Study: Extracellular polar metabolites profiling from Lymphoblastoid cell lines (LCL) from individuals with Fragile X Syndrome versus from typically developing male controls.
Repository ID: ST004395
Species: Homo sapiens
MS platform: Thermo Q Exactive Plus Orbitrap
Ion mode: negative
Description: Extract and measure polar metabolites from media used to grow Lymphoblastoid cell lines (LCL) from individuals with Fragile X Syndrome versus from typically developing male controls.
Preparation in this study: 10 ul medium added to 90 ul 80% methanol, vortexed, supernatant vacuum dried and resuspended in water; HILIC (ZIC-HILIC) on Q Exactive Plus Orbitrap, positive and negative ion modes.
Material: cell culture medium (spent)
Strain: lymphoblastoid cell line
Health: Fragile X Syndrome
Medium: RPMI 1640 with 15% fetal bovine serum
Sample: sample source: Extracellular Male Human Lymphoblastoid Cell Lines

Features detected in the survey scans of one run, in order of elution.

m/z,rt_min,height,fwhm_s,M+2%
122.966,2.80,6.9e4,36,-
148.070,2.80,5.4e4,15,-
117.020,2.83,2.3e5,10,-
115.029,2.83,1.3e5,25,-
137.046,2.83,1.3e5,36,-
229.084,2.83,1.3e5,10,-
187.073,2.83,1.1e5,25,-
189.089,2.83,1.1e5,13,-
217.073,2.83,1.0e5,25,-
189.041,2.83,9.1e4,23,-
146.046,2.83,8.9e4,26,-
106.048,2.83,8.7e4,17,-
174.041,2.83,8.4e4,23,-
188.082,2.83,7.5e4,7,-
164.057,2.83,7.2e4,7,-
122.054,2.83,7.1e4,58,-
92.013,2.83,6.2e4,20,-
152.082,2.83,6.0e4,12,-
176.065,2.83,5.5e4,10,-
123.038,2.83,5.3e4,13,-
82.953,2.83,5.3e4,28,-
163.050,2.83,5.3e4,19,-
120.032,2.83,4.8e4,12,-
129.045,2.83,4.8e4,7,-
174.030,2.83,4.8e4,9,-
97.003,2.85,1.0e5,32,-
149.082,2.85,8.6e4,25,-
197.057,2.85,8.1e4,7,-
112.050,2.85,6.8e4,77,-
208.062,2.85,6.3e4,23,-
131.060,2.85,6.0e4,31,-
123.044,2.85,5.5e4,15,-
149.071,2.85,5.5e4,44,-
215.104,2.85,5.1e4,12,-
216.052,2.85,5.0e4,7,-
139.061,2.85,4.7e4,7,-
124.014,2.85,4.6e4,7,-
115.039,2.88,4.0e5,23,-
109.028,2.90,5.5e4,12,-
156.066,2.92,7.4e4,38,-
